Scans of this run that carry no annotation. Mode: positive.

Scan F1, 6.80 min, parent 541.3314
541.3372:100 270.3132:47 211.1504:28 183.1103:26 251.1478:26 121.0968:24 131.0864:23 229.1606:23 155.0882:21 205.1228:21 309.1042:21 133.1015:19 202.0844:19 257.2289:19 321.1921:19 351.6746:19 205.0831:18 499.3300:18 271.3157:17 209.1415:17 244.1062:17 259.1365:16 280.2110:16 282.1299:16 365.2351:16 149.0972:16 302.1595:16 327.1318:16 339.1692:16 395.9839:16 261.1218:15 105.0684:15 121.0662:15 265.1573:15 300.1840:15 242.1202:14

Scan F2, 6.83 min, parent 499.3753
499.3724:100 497.3573:25 309.1198:14 456.3960:13 99.0782:13 223.0955:13 239.1717:13 283.1268:13 496.8513:12 366.8989:12 219.1712:11 301.1357:11 440.2446:11 409.2855:11 165.1653:11 250.1757:10 340.2841:10 197.0741:10 413.2003:9 171.0327:9 447.3805:9 339.2937:9 363.2105:9 387.2757:9 123.1133:9 327.1274:9 194.1016:8 439.2679:8 109.0288:8 271.3175:8 302.1386:8 372.9046:8 158.9530:7 374.2586:7 409.2211:7 417.2924:7

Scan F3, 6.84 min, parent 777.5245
499.3744:100 497.3593:45 498.3694:32 500.3752:31 301.1395:29 501.3746:22 425.1060:14 502.2380:13 226.9527:12 702.9938:12 555.0690:12 387.2013:11 642.0663:11 420.8940:11 421.2820:11 575.2805:10 375.1678:10 375.9469:10 405.1008:10 497.2861:10 499.5210:10 495.3394:10 429.2358:9 498.5340:9 500.0282:9 501.2050:9 641.0582:9 759.4147:9 775.4582:9 283.2440:8 427.9585:8 443.1851:8 460.5124:8 646.7244:8 498.2230:8 498.2629:8

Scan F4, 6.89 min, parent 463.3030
463.3008:100 319.2286:33 317.2124:14 156.0736:13 190.1048:13 160.9292:13 182.1015:13 394.2197:12 136.0382:12 157.0996:12 198.1150:11 199.8978:11 142.0649:11 261.1765:11 329.1683:11 121.0618:11 275.1635:11 134.0953:10 270.1193:10 139.0375:10 262.9162:10 461.2221:10 163.1459:10 151.1528:10 327.9346:10 165.0529:9 189.1511:9 280.1445:9 292.9218:9 337.1547:9 123.1201:9 158.9610:9 226.1231:9 243.9509:9 301.1779:9 392.2070:9

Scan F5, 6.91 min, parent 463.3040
317.2103:100 331.2252:49 463.3047:47 319.2247:36 318.2094:35 147.1158:31 461.2806:28 203.1040:27 188.0521:19 163.0729:18 394.2252:17 240.0712:17 121.1011:16 245.1425:16 217.1959:16 257.1106:16 345.2324:16 311.2700:16 205.1197:15 109.1035:15 179.0791:15 186.0950:15 165.1268:15 177.1216:15 235.2011:15 257.1425:15 393.2003:15 444.2874:15 171.1393:14 175.1483:14 201.0162:14 359.2252:14 160.1221:14 357.2338:14 178.0990:13 347.2432:13

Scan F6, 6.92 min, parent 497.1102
367.0486:100 226.9508:40 369.0511:34 368.0488:22 107.8889:20 314.2163:18 188.9513:17 495.3163:16 387.0597:16 166.0952:15 204.1124:15 236.1467:15 314.2481:15 295.1674:14 293.0035:14 429.0795:14 250.0846:14 366.8916:14 195.0928:14 289.0548:14 371.0542:13 237.1050:13 252.9189:13 326.2033:13 158.9585:13 277.1114:13 439.2600:13 495.2386:13 277.1876:13 355.2555:12 437.0562:12 197.0743:12 232.9191:12 370.0319:12 456.1158:12 109.1016:12

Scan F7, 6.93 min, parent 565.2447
565.2477:100 226.9485:30 537.2467:29 548.2409:27 295.1605:19 304.2146:18 478.1898:17 299.9496:17 370.0472:17 477.2296:17 225.1067:16 350.9286:16 224.9157:15 297.2122:15 307.1618:15 359.0468:15 158.9597:14 152.1306:14 519.4615:14 173.0873:13 187.1446:13 315.1342:13 375.8893:13 502.2652:13 478.2943:13 475.1960:13 499.2946:13 177.1298:13 297.2430:13 503.2692:13 538.2416:12 252.9062:12 296.1745:12 520.2465:12 387.1977:12 549.2587:12

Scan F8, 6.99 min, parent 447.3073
447.3093:100 359.2499:21 133.0997:8 165.9879:8 283.2082:8 303.1848:8 383.1094:8 107.9720:7 176.1173:7 360.2596:7 359.1836:7 109.0978:7 158.9639:7 185.1115:7 213.1620:7 147.0778:7 289.2047:7 148.0836:7 280.1253:6 331.1908:6 431.0659:6 226.9475:6 266.9012:6 325.2088:6 367.3121:6 123.1204:6 185.0736:6 285.1709:6 262.1914:6 302.1467:6 169.1153:6 292.8579:6 157.0976:5 382.1829:5 381.2263:5 445.3765:5

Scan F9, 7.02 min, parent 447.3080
447.3105:100 121.0971:7 359.2623:7 93.0731:6 315.1363:6 267.1644:6 275.0518:6 127.1115:6 225.1012:6 109.0997:5 158.9663:5 301.2161:5 177.1619:5 253.1853:5 327.1895:5 267.0765:5 391.2111:5 243.1624:4 341.0969:4 378.2048:4 266.9042:4 437.1902:4 153.1218:4 316.1920:4 357.1568:4 116.0695:4 116.1038:4 251.1437:4 187.1096:4 225.1878:4 406.2885:4 205.1148:4 333.0147:4 387.2806:4 253.1030:3 271.1773:3

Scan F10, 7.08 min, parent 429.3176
429.3183:100 389.1975:15 159.0639:14 385.2460:13 195.1123:13 318.7127:12 367.2310:12 215.1068:12 305.1178:12 147.1087:11 162.1054:11 329.1900:11 137.1383:11 295.1605:11 387.2251:11 427.1934:11 131.0842:10 413.3131:10 201.1604:10 355.2818:10 263.1357:10 121.0968:9 159.1166:9 189.9951:9 209.1473:9 191.1022:9 394.1880:9 142.9363:9 146.1135:9 158.9598:9 427.3026:9 295.2084:8 299.1608:8 404.2364:8 192.1381:8 295.0272:8

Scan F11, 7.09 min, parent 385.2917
385.2943:100 287.1621:22 341.1942:19 383.2082:15 175.0428:14 147.0816:14 137.0609:14 260.1120:12 98.9829:12 337.6779:12 129.0636:12 215.1322:12 229.0436:12 239.1710:12 235.0706:11 370.2870:10 298.2310:10 375.1860:9 221.0426:9 380.7771:9 299.1906:8 324.3285:8 383.3290:8 273.1556:7 329.2357:7 330.1282:5

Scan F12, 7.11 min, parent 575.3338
217.1564:100 299.1589:49 218.1616:30 135.1154:28 300.1645:19 297.2350:14 301.1396:14 123.0808:8 298.2424:7 239.1347:6 317.1703:6 189.1638:5 159.0806:5 147.1152:5 296.1651:5 476.2353:5 272.1628:5 161.0956:5 93.0744:4 199.0563:4 161.1254:4 187.1437:4

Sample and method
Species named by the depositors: Scleractinia
Mass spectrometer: maXis
Preparation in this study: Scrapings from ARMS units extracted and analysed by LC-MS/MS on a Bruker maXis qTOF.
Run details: setting: coral reef with pH gradient, Papua New Guinea; material: ARMS unit scrapings; method: maXis qTOF LC-MS
Data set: Papua New Guinea pH gradient ARMS
Tags: marine, coral, ARMS
